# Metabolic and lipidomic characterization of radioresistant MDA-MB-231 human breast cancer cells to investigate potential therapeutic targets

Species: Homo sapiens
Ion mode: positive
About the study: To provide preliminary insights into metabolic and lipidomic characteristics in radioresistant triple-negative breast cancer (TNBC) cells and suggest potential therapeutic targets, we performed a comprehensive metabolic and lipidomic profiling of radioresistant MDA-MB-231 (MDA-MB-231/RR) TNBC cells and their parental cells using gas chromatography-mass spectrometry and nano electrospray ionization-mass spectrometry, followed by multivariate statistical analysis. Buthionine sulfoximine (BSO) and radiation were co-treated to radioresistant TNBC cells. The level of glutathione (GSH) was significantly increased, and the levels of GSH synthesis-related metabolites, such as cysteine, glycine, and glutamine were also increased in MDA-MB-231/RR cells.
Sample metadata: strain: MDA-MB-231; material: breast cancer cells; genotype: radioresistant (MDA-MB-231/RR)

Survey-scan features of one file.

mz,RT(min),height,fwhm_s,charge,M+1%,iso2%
800.1,0.83,4.7e4,4,-,-,-
592.9,0.83,4.6e4,10,-,-,-
1011.4,0.84,1.5e5,16,-,-,-
761.3,0.84,6.1e4,10,-,-,-
804.4,0.84,6.1e4,2,-,-,-
818.4,0.84,4.7e4,4,-,-,-
760.8,0.84,9.6e4,3,1,58,-
786.7,0.84,1.4e5,10,-,-,-
592.8,0.84,4.9e4,9,-,-,-
610.7,0.85,5.3e4,14,-,-,-
732.5,0.85,5.2e4,3,-,-,-
819.2,0.86,7.8e4,4,-,-,-
1013.0,0.86,4.7e4,1,-,-,-
787.8,0.86,1.3e5,14,-,-,-
732.5,0.86,5.3e4,5,-,-,-
595.2,0.86,4.5e4,6,-,-,-
801.0,0.86,1.0e5,14,-,-,-
506.6,0.87,1.7e5,6,-,-,-
803.0,0.87,1.1e5,1,-,-,-
819.1,0.87,7.7e4,11,-,-,-
800.6,0.87,7.6e4,6,-,-,-
507.6,0.88,6.4e4,2,-,-,-
1012.9,0.88,7.7e4,2,-,-,-
720.3,0.88,5.5e4,10,-,-,-
1011.6,0.88,1.4e5,2,-,-,-
788.1,0.88,8.5e4,2,-,-,-
802.2,0.88,8.8e4,8,-,-,-
578.7,0.89,5.8e4,4,-,-,-
611.0,0.89,4.6e4,5,-,-,-
1013.3,0.89,7.3e4,7,-,-,-
507.6,0.89,7.8e4,5,-,-,-
803.4,0.89,9.6e4,3,-,-,-
1013.7,0.89,5.5e4,3,-,-,-
761.6,0.90,6.5e4,6,1,61,-
1010.2,0.90,5.0e4,9,-,-,-
785.6,0.90,4.7e4,7,-,-,-
1012.6,0.90,9.9e4,3,-,-,-
804.3,0.90,6.4e4,1,-,-,-
802.6,0.90,1.2e5,4,-,-,-
787.9,0.90,9.6e4,7,-,-,-
786.2,0.91,8.3e4,1,-,-,-
1013.2,0.91,6.5e4,8,-,-,-
611.0,0.91,5.6e4,14,-,-,-
819.5,0.91,5.1e4,2,-,-,-
784.6,0.91,4.7e4,10,-,-,-
563.1,0.91,4.6e4,5,-,-,-
758.7,0.91,4.7e4,10,-,-,-
803.1,0.92,1.3e5,15,1,64,-
816.9,0.92,4.5e4,10,-,-,-
786.0,0.93,6.9e4,1,-,-,-
817.0,0.93,4.4e4,10,-,-,-
1012.4,0.93,1.3e5,8,-,-,-
578.6,0.93,4.4e4,2,-,-,-
803.8,0.93,1.0e5,5,-,-,-
760.7,0.93,1.0e5,4,-,-,-
563.1,0.93,4.7e4,7,1,58,-
1011.2,0.94,1.6e5,5,-,-,-
788.4,0.94,8.3e4,1,-,-,-
786.1,0.94,7.2e4,0,-,-,-
1013.0,0.94,5.4e4,2,1,65,-
804.5,0.94,4.7e4,1,-,-,-
804.2,0.95,6.5e4,6,-,-,-
608.7,0.95,5.2e4,10,-,-,-
800.0,0.95,4.5e4,2,-,-,-
595.2,0.95,5.3e4,1,-,-,-
788.2,0.96,1.0e5,7,-,-,-
720.4,0.96,4.6e4,9,-,-,-
609.1,0.96,5.7e4,6,-,-,-
610.6,0.96,4.9e4,10,-,-,-
563.3,0.96,5.1e4,1,-,-,-
1011.3,0.97,1.7e5,15,-,-,-
786.9,0.97,1.4e5,2,-,-,-
787.2,0.97,1.4e5,5,-,-,-
594.9,0.97,5.5e4,13,-,-,-
1009.2,0.97,4.6e4,9,1,81,-
803.6,0.97,1.0e5,4,1,54,-
1013.5,0.97,6.3e4,4,-,-,-
818.9,0.98,7.5e4,6,1,79,-
1010.4,0.98,6.0e4,8,-,-,-
758.6,0.98,4.7e4,3,-,-,-
720.4,0.98,5.4e4,6,-,-,-
789.3,0.98,5.3e4,10,-,-,-
802.8,0.98,1.2e5,7,-,-,-
732.5,0.98,5.7e4,7,-,-,-
507.8,0.98,5.1e4,1,-,-,-
819.3,0.98,7.1e4,10,-,-,-
760.5,0.99,1.1e5,7,-,-,-
800.4,0.99,7.0e4,5,-,-,-
578.8,0.99,5.2e4,16,-,-,-
563.2,0.99,5.6e4,5,-,-,-
592.8,0.99,4.6e4,13,-,-,-
801.0,1.00,9.4e4,10,1,77,-
785.6,1.00,5.3e4,8,-,-,-
1010.7,1.00,7.6e4,2,-,-,-
1013.2,1.00,6.7e4,6,-,-,-
760.2,1.01,6.6e4,1,-,-,-
786.0,1.01,4.9e4,1,-,-,-
803.2,1.01,1.3e5,9,-,-,-
1010.8,1.01,8.8e4,2,-,-,-
507.6,1.02,8.1e4,6,-,-,-
786.8,1.02,1.6e5,13,-,-,-
761.4,1.02,6.9e4,6,1,50,-
761.5,1.02,6.7e4,5,1,52,-
1012.0,1.03,1.0e5,6,-,-,-
802.4,1.03,1.1e5,10,-,-,-
784.8,1.03,5.2e4,11,-,-,-
611.0,1.03,4.8e4,13,-,-,-
1011.8,1.03,1.3e5,6,-,-,-
507.6,1.03,5.9e4,3,-,-,-
1009.5,1.03,5.4e4,5,-,-,-
1012.4,1.04,1.2e5,7,-,-,-
804.1,1.04,7.8e4,4,-,-,-
761.5,1.04,5.8e4,6,-,-,-
594.8,1.04,5.2e4,8,-,-,-
788.8,1.05,6.2e4,3,-,-,-
1010.3,1.05,5.1e4,8,-,-,-
578.9,1.05,5.1e4,11,-,-,-
787.4,1.05,1.1e5,1,-,-,-
818.9,1.05,7.5e4,9,-,-,-
1013.0,1.06,5.6e4,1,-,-,-
800.0,1.06,5.1e4,6,-,-,-
720.4,1.06,4.7e4,6,-,-,-
732.6,1.07,5.3e4,8,-,-,-
610.6,1.07,4.6e4,2,-,-,-
1009.2,1.07,4.5e4,6,-,-,-
787.1,1.07,1.6e5,21,-,-,-
800.9,1.08,8.8e4,9,-,-,-
800.3,1.08,6.3e4,1,-,-,-
1012.2,1.08,1.3e5,6,-,-,-
1010.6,1.08,9.1e4,3,-,-,-
611.1,1.08,4.6e4,2,-,-,-
507.6,1.08,7.4e4,3,-,-,-
608.7,1.08,5.0e4,6,-,-,-
804.7,1.09,5.0e4,6,1,53,-
803.2,1.09,1.3e5,5,1,52,-
800.5,1.09,9.0e4,7,-,-,-
819.1,1.09,8.2e4,9,-,-,-
787.7,1.09,1.3e5,12,-,-,-
578.6,1.09,4.8e4,8,-,-,-
1013.3,1.10,8.1e4,7,-,-,-
804.1,1.10,6.8e4,2,-,-,-
609.9,1.10,4.5e4,11,-,-,-
1010.7,1.10,9.4e4,2,-,-,-
802.6,1.10,1.2e5,9,1,78,-
802.0,1.10,7.7e4,18,-,-,-
760.6,1.10,1.1e5,5,-,-,-
800.3,1.10,5.1e4,1,-,-,-
820.1,1.10,5.0e4,12,-,-,-
507.6,1.10,5.8e4,1,-,-,-
608.6,1.10,4.8e4,1,-,-,-
594.9,1.11,5.0e4,15,-,-,-
761.6,1.11,6.4e4,6,-,-,-
1012.4,1.11,1.2e5,9,1,38,-
610.9,1.11,5.1e4,1,-,-,-
1012.8,1.12,8.0e4,2,-,-,-
817.0,1.12,4.7e4,18,-,-,-
801.8,1.12,7.0e4,2,-,-,-
1010.3,1.12,5.1e4,3,-,-,-
786.7,1.13,1.5e5,9,-,-,-
732.5,1.13,6.3e4,4,1,53,-
788.9,1.13,5.8e4,4,1,57,-
507.6,1.13,6.9e4,4,-,-,-
761.4,1.13,6.0e4,7,-,-,-
592.8,1.13,4.5e4,5,-,-,-
506.7,1.14,1.6e5,1,1,40,-
803.8,1.14,6.7e4,2,-,-,-
758.6,1.14,5.2e4,15,-,-,-
1012.6,1.14,9.7e4,1,-,-,-
1010.6,1.15,7.4e4,4,-,-,-
761.0,1.15,6.3e4,1,-,-,-
1013.0,1.15,6.2e4,1,-,-,-
609.2,1.15,5.0e4,5,-,-,-
761.6,1.15,6.5e4,11,-,-,-
594.9,1.16,5.5e4,12,1,53,-
818.8,1.16,7.2e4,3,1,72,-
610.8,1.16,5.4e4,6,-,-,-
1011.4,1.16,1.6e5,10,-,-,-
578.5,1.16,5.3e4,12,-,-,-
786.6,1.17,1.4e5,11,-,-,-
1013.3,1.17,7.7e4,7,1,44,26
789.3,1.17,5.0e4,8,-,-,-
1011.6,1.17,1.5e5,2,1,82,-
819.2,1.17,7.4e4,7,1,52,-
785.9,1.17,5.7e4,6,-,-,-
787.6,1.17,9.8e4,4,-,-,-
800.4,1.17,8.1e4,7,-,-,-
803.6,1.17,7.8e4,3,-,-,-
732.6,1.17,5.5e4,2,-,-,-
818.3,1.18,4.6e4,4,-,-,-
802.8,1.18,1.2e5,12,-,-,-
801.8,1.18,7.4e4,10,-,-,-
608.8,1.18,5.9e4,12,-,-,-
820.1,1.18,5.7e4,9,-,-,-
761.3,1.18,5.8e4,7,-,-,-
732.6,1.19,4.8e4,1,-,-,-
1012.0,1.19,9.5e4,2,-,-,-
563.2,1.19,4.7e4,9,-,-,-
760.6,1.19,1.1e5,7,-,-,-
1013.0,1.19,5.0e4,2,-,-,-
801.0,1.20,9.4e4,9,-,-,-
785.2,1.20,4.4e4,3,-,-,-
1012.3,1.21,1.0e5,1,-,-,-
800.0,1.21,5.1e4,2,-,-,-
732.5,1.21,4.8e4,3,-,-,-
804.0,1.22,7.7e4,7,-,-,-
785.3,1.22,4.5e4,8,-,-,-
1011.1,1.22,1.3e5,3,-,-,-
786.1,1.22,7.8e4,3,-,-,-
1010.5,1.22,5.1e4,1,-,-,-
785.0,1.22,4.5e4,24,-,-,-
1011.3,1.22,1.5e5,7,-,-,-
802.9,1.22,1.3e5,16,-,-,-
818.6,1.23,7.2e4,5,-,-,-
804.5,1.23,5.8e4,3,-,-,-
800.7,1.23,9.8e4,8,-,-,-
608.9,1.23,4.7e4,13,-,-,-
1012.3,1.23,1.1e5,5,-,-,-
1011.6,1.23,1.3e5,1,-,-,-
760.8,1.24,9.8e4,1,-,-,-
787.2,1.24,1.5e5,11,-,-,-
732.6,1.24,5.2e4,3,1,72,-
804.2,1.24,7.0e4,7,-,-,-
720.3,1.24,4.5e4,7,1,37,-
595.0,1.24,5.3e4,10,1,61,-
786.3,1.25,8.9e4,2,-,-,-
1010.8,1.25,1.1e5,1,-,-,-
760.5,1.25,9.2e4,2,-,-,-
578.9,1.25,5.0e4,12,-,-,-
788.4,1.25,8.3e4,2,-,-,-
611.1,1.25,5.3e4,4,-,-,-
819.1,1.25,7.3e4,7,-,-,-
1010.5,1.25,6.5e4,3,-,-,-
801.4,1.26,6.9e4,1,-,-,-
506.6,1.26,1.9e5,34,-,-,-
802.9,1.26,1.2e5,9,-,-,-
761.8,1.26,5.2e4,2,-,-,-
788.0,1.26,1.0e5,20,-,-,-
760.6,1.27,1.1e5,4,-,-,-
788.1,1.27,9.1e4,7,-,-,-
507.6,1.27,7.2e4,11,-,-,-
760.3,1.27,7.8e4,1,-,-,-
804.1,1.27,7.3e4,1,-,-,-
609.0,1.27,4.8e4,4,-,-,-
732.6,1.27,4.8e4,4,-,-,-
595.1,1.28,5.2e4,9,-,-,-
801.1,1.28,1.0e5,22,1,78,-
1013.2,1.29,6.4e4,12,-,-,-
507.7,1.29,6.4e4,1,-,-,-
786.1,1.29,7.4e4,2,-,-,-
578.3,1.29,5.0e4,11,-,-,-
803.3,1.29,1.3e5,10,-,-,-
563.1,1.30,5.3e4,7,-,-,-
819.0,1.30,8.0e4,7,-,-,-
1012.0,1.30,1.3e5,7,1,54,-
563.2,1.30,4.5e4,6,-,-,-
1011.5,1.30,1.6e5,5,1,82,-
788.1,1.31,1.0e5,19,-,-,-
1010.5,1.31,7.9e4,2,-,-,-
760.6,1.31,1.2e5,8,-,-,-
578.6,1.31,5.4e4,14,-,-,-
1010.1,1.31,4.5e4,2,-,-,-
610.0,1.31,4.8e4,9,-,-,-
818.5,1.31,6.4e4,4,-,-,-
786.7,1.32,1.4e5,3,-,-,-
800.6,1.32,8.1e4,4,-,-,-
611.3,1.32,4.5e4,4,-,-,-
788.2,1.32,9.0e4,10,-,-,-
732.6,1.32,5.8e4,3,1,53,-
819.6,1.33,5.2e4,9,-,-,-
594.9,1.33,5.5e4,7,-,-,-
732.5,1.33,5.0e4,5,-,-,-
789.0,1.34,5.6e4,4,-,-,-
761.6,1.34,7.2e4,7,-,-,-
804.1,1.34,7.7e4,6,-,-,-
819.3,1.34,6.9e4,6,-,-,-
720.4,1.34,4.7e4,9,-,-,-
800.5,1.35,7.6e4,2,-,-,-
785.9,1.35,5.0e4,3,-,-,-
1011.9,1.35,9.1e4,2,-,-,-
1010.4,1.35,6.8e4,3,-,-,-
610.9,1.35,4.9e4,6,-,-,-
760.8,1.35,1.1e5,2,-,-,-
592.9,1.36,4.6e4,13,-,-,-
819.2,1.37,6.0e4,1,-,-,-
610.9,1.37,5.4e4,19,-,-,-
1012.3,1.37,1.2e5,7,-,-,-
732.5,1.37,6.1e4,8,1,50,-
800.6,1.37,8.7e4,6,-,-,-
802.0,1.38,9.3e4,13,-,-,-
804.4,1.38,7.0e4,3,-,-,-
788.6,1.38,6.8e4,5,-,-,-
608.8,1.38,5.1e4,7,-,-,-
563.1,1.38,4.7e4,6,-,-,-
786.8,1.38,1.5e5,2,-,-,-
1011.6,1.38,1.4e5,1,-,-,-
1010.6,1.38,8.1e4,6,-,-,-
818.8,1.38,7.2e4,6,-,-,-
800.2,1.38,6.7e4,6,-,-,-
784.7,1.38,4.7e4,6,-,-,-
801.2,1.39,9.4e4,7,-,-,-
786.0,1.39,6.6e4,8,-,-,-
1013.5,1.39,5.8e4,3,-,-,-
788.1,1.39,1.1e5,7,-,-,-
760.0,1.39,5.3e4,2,-,-,-
803.8,1.40,9.9e4,9,1,54,-
578.6,1.40,4.9e4,16,-,-,-
1013.3,1.40,7.4e4,9,1,47,-
594.5,1.40,5.2e4,6,-,-,-
760.6,1.41,1.1e5,4,-,-,-
720.4,1.41,5.8e4,6,-,-,-
787.1,1.41,1.4e5,8,-,-,-
803.2,1.41,1.1e5,2,-,-,-
761.3,1.41,5.8e4,11,-,-,-
1012.2,1.41,1.2e5,7,-,-,-
1009.3,1.41,4.7e4,7,-,-,-
609.2,1.42,4.5e4,12,-,-,-
802.5,1.42,1.1e5,4,-,-,-
818.9,1.42,7.2e4,8,-,-,-
595.0,1.42,6.0e4,5,-,-,-
507.7,1.42,5.8e4,3,-,-,-
1011.5,1.43,1.3e5,0,1,89,-
720.3,1.43,5.0e4,8,1,70,-
611.0,1.43,4.7e4,5,-,-,-
802.9,1.43,1.2e5,3,-,-,-
610.6,1.43,4.8e4,8,-,-,-
801.7,1.43,8.2e4,3,-,-,-
578.9,1.43,5.0e4,7,-,-,-
507.6,1.44,7.1e4,9,-,-,-
761.7,1.44,6.0e4,3,-,-,-
563.2,1.44,5.2e4,7,-,-,-
1011.0,1.45,1.3e5,2,1,94,-
789.1,1.45,5.5e4,7,-,-,-
815.1,1.46,4.4e4,6,-,-,-
786.5,1.46,1.3e5,10,-,-,-
802.2,1.46,9.2e4,11,-,-,-
1010.6,1.46,6.8e4,2,-,-,-
787.3,1.46,1.5e5,9,-,-,-
1009.3,1.46,4.7e4,3,-,-,-
803.6,1.47,9.4e4,4,-,-,-
1013.2,1.47,5.8e4,1,-,-,-
801.2,1.47,9.1e4,9,-,-,-
818.9,1.47,8.2e4,14,-,-,-
800.3,1.48,6.4e4,1,-,-,-
610.8,1.48,5.0e4,2,-,-,-
802.0,1.48,8.2e4,6,-,-,-
800.5,1.49,6.7e4,3,-,-,-
786.2,1.49,7.8e4,1,-,-,-
1011.3,1.49,1.6e5,19,1,66,-
786.8,1.49,1.5e5,9,-,-,-
732.5,1.49,5.8e4,8,-,-,-
804.4,1.49,5.2e4,2,-,-,-
760.6,1.50,1.0e5,5,1,62,-
507.6,1.50,6.6e4,3,-,-,-
1009.4,1.50,5.1e4,7,-,-,-
803.0,1.50,1.3e5,8,-,-,-
1010.8,1.50,9.7e4,2,-,-,-
802.4,1.51,1.0e5,5,-,-,-
1010.4,1.51,6.1e4,5,-,-,-
592.9,1.51,4.8e4,15,-,-,-
1012.3,1.51,1.3e5,5,-,-,-
786.2,1.51,7.5e4,2,-,-,-
608.9,1.51,5.8e4,9,-,-,-
594.8,1.52,5.5e4,12,-,-,-
1012.6,1.52,1.0e5,1,-,-,-
801.1,1.52,7.8e4,2,-,-,-
819.2,1.52,7.8e4,10,-,-,-
563.1,1.52,4.6e4,6,-,-,-
760.6,1.52,1.1e5,1,-,-,-
787.4,1.53,1.2e5,1,-,-,-
788.8,1.53,7.1e4,4,-,-,-
1011.6,1.53,1.8e5,4,-,-,-
800.6,1.53,8.4e4,4,-,-,-
578.5,1.53,5.2e4,4,-,-,-
732.5,1.53,5.8e4,4,-,-,-
720.5,1.54,4.7e4,6,-,-,-
578.8,1.54,4.7e4,3,1,59,-
787.3,1.54,1.5e5,7,-,-,-
761.7,1.54,6.4e4,2,-,-,-
563.1,1.54,5.1e4,4,1,58,-
758.8,1.54,4.6e4,3,-,-,-
1010.9,1.55,1.4e5,2,-,-,-
610.8,1.55,5.1e4,4,-,-,-
610.1,1.55,4.9e4,7,-,-,-
760.0,1.55,5.2e4,3,-,-,-
789.3,1.55,5.0e4,4,-,-,-
760.8,1.55,9.8e4,2,-,-,-
507.6,1.55,8.0e4,4,1,41,-
801.3,1.56,9.4e4,8,-,-,-
818.2,1.56,5.2e4,9,-,-,-
610.9,1.56,5.1e4,17,-,-,-
804.1,1.57,7.6e4,10,-,-,-
801.4,1.57,6.8e4,2,-,-,-
1012.6,1.57,9.0e4,1,-,-,-
789.0,1.57,6.2e4,6,1,50,-
610.3,1.57,5.0e4,15,-,-,-
820.0,1.57,6.0e4,15,-,-,-
594.8,1.57,5.5e4,12,-,-,-
1014.3,1.57,4.8e4,8,-,-,-
800.1,1.57,5.2e4,5,-,-,-
1011.7,1.58,1.2e5,2,-,-,-
